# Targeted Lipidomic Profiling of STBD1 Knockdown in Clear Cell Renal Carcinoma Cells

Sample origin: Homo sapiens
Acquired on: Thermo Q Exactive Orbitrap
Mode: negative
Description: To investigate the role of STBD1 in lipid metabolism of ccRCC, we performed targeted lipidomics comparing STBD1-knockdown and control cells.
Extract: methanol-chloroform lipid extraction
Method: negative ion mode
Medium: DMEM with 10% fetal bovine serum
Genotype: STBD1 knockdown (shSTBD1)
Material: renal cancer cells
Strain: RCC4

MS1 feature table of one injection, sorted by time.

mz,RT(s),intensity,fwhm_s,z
232.9313,636,1.4e4,16,-
206.9722,638,1.5e5,60,-
962.5657,638,1.1e5,11,1
862.5568,638,5.6e4,8,1
1594.2012,638,5.5e4,10,1
802.5988,638,5.5e4,8,-
1514.1525,638,4.1e4,10,1
1540.1665,638,3.4e4,11,1
1662.1887,638,3.1e4,8,1
799.6070,638,2.8e4,18,-
1568.1919,638,2.2e4,6,-
209.0818,638,1.9e4,13,-
1265.9833,638,1.7e4,16,-
849.5979,639,1.3e5,15,1
1688.2030,639,1.3e5,8,1
836.5418,639,8.7e4,10,-
239.9491,639,8.4e4,27,-
1030.5515,639,8.2e4,13,1
239.9028,639,8.0e4,23,-
1646.2333,639,6.8e4,11,1
923.6482,639,5.6e4,16,1
1756.1889,639,5.5e4,8,1
1714.2216,639,5.4e4,5,1
285.9086,639,3.9e4,15,-
1052.5472,639,3.4e4,18,-
299.9608,639,2.9e4,16,-
1610.1799,639,2.8e4,6,-
208.2806,639,2.7e4,6,-
250.9814,639,2.7e4,94,-
1023.5326,639,2.7e4,13,-
1488.1385,639,2.7e4,13,-
210.9493,639,2.6e4,55,-
247.9827,639,2.4e4,125,-
471.3328,639,2.0e4,16,-
228.9598,639,1.9e4,16,-
239.1649,639,1.8e4,23,-
317.8805,639,1.6e4,18,-
829.6456,641,1.5e5,11,-
738.5452,641,9.1e4,6,-
256.9550,641,8.6e4,29,-
361.1634,641,8.3e4,26,1
917.5833,641,8.0e4,15,1
1164.7611,641,5.8e4,6,-
946.5856,641,5.7e4,13,1
846.6023,641,4.5e4,8,-
1094.5282,641,4.2e4,18,1
982.5334,641,3.2e4,24,-
1014.5733,641,3.1e4,16,-
885.5739,641,2.9e4,11,-
831.6498,641,2.2e4,15,-
205.9878,641,1.8e4,41,-
208.1538,641,1.4e4,6,-
958.5536,643,1.5e5,15,1
1104.5575,643,1.1e5,18,1
916.5783,643,7.6e4,13,-
848.5958,643,6.8e4,16,-
1062.5866,643,5.3e4,16,1
1098.5388,643,4.6e4,18,1
984.5630,643,4.5e4,16,-
264.0302,643,3.2e4,21,-
1130.5710,643,3.0e4,13,-
1048.5267,643,1.8e4,11,-
875.6176,643,1.8e4,16,-
994.5988,644,1.5e5,16,1
1026.5413,644,9.2e4,16,1
866.6536,644,7.4e4,8,-
985.5708,644,5.3e4,15,-
1172.5451,644,4.9e4,18,1
335.8911,644,3.5e4,15,-
1121.5441,644,1.8e4,11,-
1032.5578,644,1.7e4,10,-
237.1082,644,1.6e4,24,-
1042.5235,644,1.5e4,8,-
564.5362,646,1.2e5,6,-
646.4610,646,9.1e4,5,1
888.5739,646,7.8e4,8,1
649.5519,646,5.9e4,6,1
699.4306,646,5.8e4,6,-
653.5846,646,5.7e4,6,-
709.4577,646,5.4e4,6,-
870.5633,646,4.6e4,6,1
1053.5570,646,3.9e4,16,-
797.5492,646,2.7e4,11,-
957.5669,646,2.4e4,8,-
230.9556,646,2.3e4,75,-
249.1378,646,2.3e4,16,-
485.3489,646,1.9e4,7,-
299.0025,646,1.6e4,8,-
724.5193,648,1.3e5,8,1
644.4624,648,7.0e4,8,-
1240.5328,648,2.9e4,11,-
1162.5171,648,2.7e4,13,-
864.5360,648,2.2e4,8,-
207.1387,648,1.9e4,107,-
512.1667,648,1.6e4,11,-
316.9480,649,1.2e5,13,-
1492.9257,649,9.3e4,8,1
854.5149,649,6.0e4,6,-
990.7094,649,5.0e4,6,-
520.9105,649,3.3e4,10,-
306.9193,649,3.1e4,8,-
681.5122,649,2.5e4,6,-
362.9406,649,2.4e4,8,-
299.2232,649,1.6e4,10,-
804.6137,651,1.4e5,15,1
894.6295,651,9.0e4,11,-
964.6935,651,7.7e4,6,-
767.6076,651,6.1e4,8,-
213.0767,651,1.6e4,63,-
226.9660,651,1.4e4,11,-
884.6385,652,1.1e5,19,1
914.6034,652,1.1e5,5,1
888.5360,652,7.6e4,10,-
688.5279,652,4.7e4,10,-
1603.8846,652,4.2e4,6,-
754.6202,652,4.0e4,6,-
255.1601,652,3.3e4,149,-
206.9421,652,2.1e4,68,-
457.3169,652,2.0e4,11,-
489.2782,652,2.0e4,18,-
231.9314,654,1.5e5,24,-
1289.8463,654,1.0e5,6,1
1003.4695,654,5.7e4,15,1
1532.1634,654,5.4e4,10,1
315.2542,654,4.1e4,54,-
421.2270,654,4.1e4,13,-
858.5351,654,4.0e4,10,-
892.4863,654,3.7e4,10,-
1498.1221,654,3.5e4,7,-
202.9392,654,3.3e4,36,-
956.5213,654,3.0e4,18,-
253.1447,654,2.6e4,21,-
373.2235,654,2.2e4,31,-
830.6292,654,1.9e4,21,-
1265.9812,654,1.9e4,60,-
942.5005,656,1.4e5,10,1
626.5289,656,1.2e5,8,-
743.5538,656,1.1e5,8,-
1580.0864,656,1.1e5,7,1
842.5293,656,9.3e4,10,1
844.4809,656,7.8e4,8,1
1010.4882,656,7.5e4,13,1
1516.1293,656,7.5e4,8,1
864.5101,656,6.0e4,10,1
653.5487,656,5.8e4,10,-
1648.0734,656,5.5e4,10,1
662.5732,656,5.0e4,8,-
1538.1167,656,4.9e4,8,1
807.5505,656,4.4e4,7,-
1016.7246,656,3.7e4,10,-
889.4779,656,2.9e4,8,-
387.2391,656,2.8e4,68,-
281.2491,656,2.8e4,8,-
211.0972,656,2.7e4,54,-
1600.1525,656,2.6e4,10,1
1558.1771,656,2.2e4,8,-
1016.5045,657,1.5e5,16,1
782.5707,657,1.2e5,8,1
828.5194,657,6.4e4,11,-
897.5194,657,5.7e4,13,1
926.5213,657,4.9e4,11,-
896.5080,657,4.7e4,11,-
1006.4762,657,4.3e4,18,1
1078.4752,657,3.7e4,15,-
890.6291,657,3.1e4,10,-
227.1649,657,2.4e4,13,-
341.2700,657,2.0e4,73,-
289.1294,657,1.8e4,18,-
794.5712,659,1.5e5,8,1
920.6438,659,1.5e5,11,1
870.5019,659,1.5e5,15,1
1002.7098,659,1.3e5,7,1
1399.8030,659,1.1e5,8,1
740.5613,659,1.0e5,19,1
805.6479,659,1.0e5,8,1
966.6342,659,9.8e4,5,1
906.5467,659,9.6e4,19,1
938.4889,659,9.4e4,13,1
831.6621,659,8.4e4,10,-
782.5323,659,8.1e4,11,1
888.5764,659,6.9e4,5,-
965.5051,659,3.6e4,16,-
1071.4570,659,3.3e4,10,-
850.5197,659,3.3e4,15,-
886.5785,659,2.9e4,5,-
873.5041,659,2.8e4,13,-
862.5574,659,2.5e4,7,-
964.4982,659,2.4e4,19,-
214.1446,659,2.3e4,13,-
474.3098,659,1.6e4,34,-
257.9389,659,1.6e4,34,-
1084.4926,660,6.3e4,18,1
974.5337,660,3.8e4,26,1
1152.4797,660,3.4e4,19,1
1074.4641,660,3.0e4,18,-
988.6301,660,2.2e4,13,-
910.6167,660,1.9e4,10,-
303.1452,660,1.9e4,11,-
229.1807,660,1.7e4,16,-
761.5791,662,4.0e4,10,-
325.8625,662,2.4e4,28,-
1220.4679,662,2.1e4,7,-
335.8913,662,1.9e4,10,-
934.6545,662,1.7e4,13,-
941.6274,662,1.6e4,20,-
911.6552,664,3.6e4,20,1
1042.5206,664,2.8e4,16,-
856.6078,664,1.8e4,16,-
995.6007,664,1.7e4,8,-
257.8193,664,1.4e4,21,-
843.6620,665,9.7e4,10,1
675.5601,665,9.2e4,8,-
666.5293,665,6.9e4,6,-
1026.5376,665,1.8e4,10,-
959.5551,665,1.6e4,11,-
925.6637,665,1.6e4,16,-
1110.5063,665,1.5e4,11,-
297.2074,665,1.4e4,8,-
300.9025,665,1.3e4,21,-
1219.8046,667,8.6e4,6,1
892.6434,667,3.8e4,21,1
229.9203,667,3.0e4,64,-
231.8710,667,2.5e4,52,-
890.5644,667,2.5e4,15,-
1173.8016,667,2.3e4,6,1
231.9175,667,1.7e4,11,-
940.5518,667,1.5e4,13,-
443.8658,667,1.4e4,25,-
402.8853,667,1.4e4,21,-
568.8404,667,1.3e4,23,-
716.5599,669,1.2e5,13,1
784.5475,669,2.9e4,13,-
215.8682,669,2.8e4,86,-
504.8649,669,2.6e4,25,-
732.5552,669,2.6e4,10,-
858.6783,669,2.2e4,16,-
742.5736,669,2.1e4,30,-
431.2597,669,1.5e4,20,-
680.5437,670,9.4e4,7,-
648.4766,670,8.2e4,5,-
931.6766,670,8.0e4,8,1
820.6100,670,4.8e4,6,1
864.5758,670,3.2e4,16,1
243.9529,670,2.5e4,46,-
1193.7901,670,2.3e4,7,-
724.8738,670,2.0e4,23,-
982.5974,670,1.6e4,15,-
254.9266,670,1.5e4,18,-
254.9169,670,1.4e4,17,-
453.9268,670,1.4e4,25,-
859.5876,670,1.2e4,13,-
678.5609,672,1.3e5,10,1
609.5583,672,1.2e5,8,1
1132.7724,672,1.1e5,7,1
1236.7364,672,9.6e4,7,1
802.5737,672,9.0e4,8,1
599.5296,672,6.5e4,8,1
705.5797,672,6.3e4,7,1
846.5647,672,6.2e4,18,1
919.6290,672,6.1e4,15,-
1382.7409,672,5.9e4,8,1
626.5482,672,4.6e4,7,-
1195.7686,672,4.4e4,7,-
1304.7230,672,3.9e4,7,1
723.5366,672,3.8e4,8,-
914.5514,672,3.1e4,16,-
756.5812,672,2.6e4,11,-
378.1539,672,2.2e4,42,-
317.9516,672,1.6e4,26,-
722.5120,672,1.5e4,15,-
240.9286,672,1.3e4,25,-
817.6159,674,1.6e5,17,-
872.6391,674,1.1e5,12,1
708.6155,674,4.7e4,7,-
888.5359,674,4.4e4,8,-
1536.9157,674,4.0e4,8,1
910.6547,674,3.9e4,28,-
868.6441,674,3.0e4,28,-
940.6252,674,2.8e4,13,-
638.5743,674,2.3e4,15,-
296.8906,674,2.1e4,26,-
1020.5740,674,1.8e4,7,-
222.8779,674,1.4e4,18,-
1142.7340,675,9.0e4,8,1
820.5493,675,8.4e4,8,1
896.6431,675,6.3e4,8,-
915.6137,675,2.0e4,13,-
227.1652,675,1.4e4,8,-
299.2231,675,1.3e4,25,-
1220.7502,677,1.4e5,7,1
870.6290,677,1.4e5,7,1
884.6009,677,6.9e4,17,1
1333.8342,677,6.1e4,7,1
916.6193,677,5.2e4,7,-
682.6002,677,4.7e4,8,-
672.5711,677,3.8e4,7,-
952.5862,677,3.1e4,17,1
385.9393,677,1.3e4,10,-
1076.5413,679,4.4e4,10,-
945.6443,679,3.6e4,12,1
940.5662,680,1.0e5,8,1
1008.5545,680,6.5e4,8,1
862.5505,680,4.1e4,7,-
572.8527,680,2.0e4,23,-
500.8533,680,1.6e4,21,-
624.5579,682,1.1e5,7,1
614.5291,682,8.5e4,7,-
996.5747,682,5.2e4,12,1
820.5879,682,4.5e4,7,-
1064.5627,682,3.6e4,16,-
689.5179,682,3.3e4,7,-
918.5584,682,2.6e4,13,1
850.5707,682,2.5e4,25,-
265.8510,682,2.2e4,36,-
401.9258,682,1.7e4,21,-
714.8443,682,1.6e4,23,-
502.1385,682,1.6e4,8,-
315.8336,682,1.5e4,31,-
640.8401,682,1.4e4,20,-
205.8394,682,1.4e4,8,-
780.5926,684,1.4e5,10,1
908.6451,684,1.1e5,8,1
928.5872,684,9.5e4,13,1
857.6437,684,5.1e4,7,-
848.5791,684,2.3e4,18,-
512.8791,684,1.8e4,21,-
469.9134,684,1.7e4,23,-
1080.5475,684,1.7e4,7,-
1058.5461,684,1.6e4,7,-
536.8847,684,1.4e4,12,-
255.8222,684,1.4e4,8,-
654.5656,684,1.4e4,8,-
862.6545,685,1.4e5,7,1
854.6735,685,1.1e5,15,1
940.6699,685,6.5e4,7,-
1022.5907,685,5.7e4,18,1
876.5861,685,4.7e4,16,1
1090.5784,685,3.5e4,11,1
944.5731,685,3.3e4,11,1
875.5814,685,1.9e4,12,-
1158.5651,685,1.7e4,11,-
299.0024,685,1.7e4,18,-
814.6425,687,1.6e5,6,1
784.5865,687,1.4e5,8,1
770.5324,687,1.3e5,8,1
954.6005,687,1.2e5,16,1
838.5193,687,5.5e4,8,1
894.6598,687,5.4e4,28,1
852.5738,687,4.1e4,8,1
826.5610,687,3.5e4,13,1
894.5469,687,2.6e4,10,-
1012.5608,687,2.1e4,13,1
217.8653,687,1.9e4,52,-
1068.8602,687,1.6e4,17,-
368.2680,687,1.4e4,51,-
796.5862,689,1.5e5,10,-
846.6719,689,1.4e5,6,1
676.5888,689,8.8e4,8,1
836.6404,689,7.7e4,6,-
666.5607,689,4.6e4,8,1
1277.8468,689,4.2e4,6,-
838.6378,689,2.5e4,10,-
922.6602,689,2.2e4,10,-
842.5409,689,2.1e4,10,-
1272.4594,689,1.6e4,10,-
512.1668,689,1.6e4,52,-
289.1295,689,1.3e4,13,-
1074.6840,690,1.1e5,6,1
1033.7162,690,9.3e4,6,-
1220.6870,690,8.1e4,6,1
813.5391,690,8.0e4,10,1
874.5956,690,6.1e4,10,1
858.5183,690,5.8e4,13,1
1130.7022,690,5.6e4,6,-
822.6011,690,5.4e4,16,1
728.6276,690,5.2e4,11,-
1142.6708,690,5.2e4,8,1
1288.6758,690,4.1e4,6,-
728.6146,690,3.3e4,10,-
312.2054,690,2.8e4,192,-
766.5769,690,2.7e4,21,-
942.5812,690,2.5e4,6,-
1702.2930,690,2.5e4,6,-
949.5117,690,2.5e4,11,-
1055.4621,690,2.4e4,6,1
1130.4667,690,2.2e4,11,-
1502.1927,690,1.9e4,6,-
920.5608,690,1.7e4,15,-
1000.5088,692,1.3e5,13,1
778.5766,692,1.3e5,10,1
854.5065,692,1.1e5,11,1
922.4946,692,8.1e4,11,1
926.5060,692,7.2e4,11,1
1068.4957,692,6.4e4,13,1
845.6796,692,5.6e4,8,-
990.4821,692,5.2e4,11,1
1136.4847,692,4.5e4,11,1
866.6724,692,4.3e4,10,-
1458.1271,692,4.3e4,6,1
1062.4817,692,3.8e4,11,1
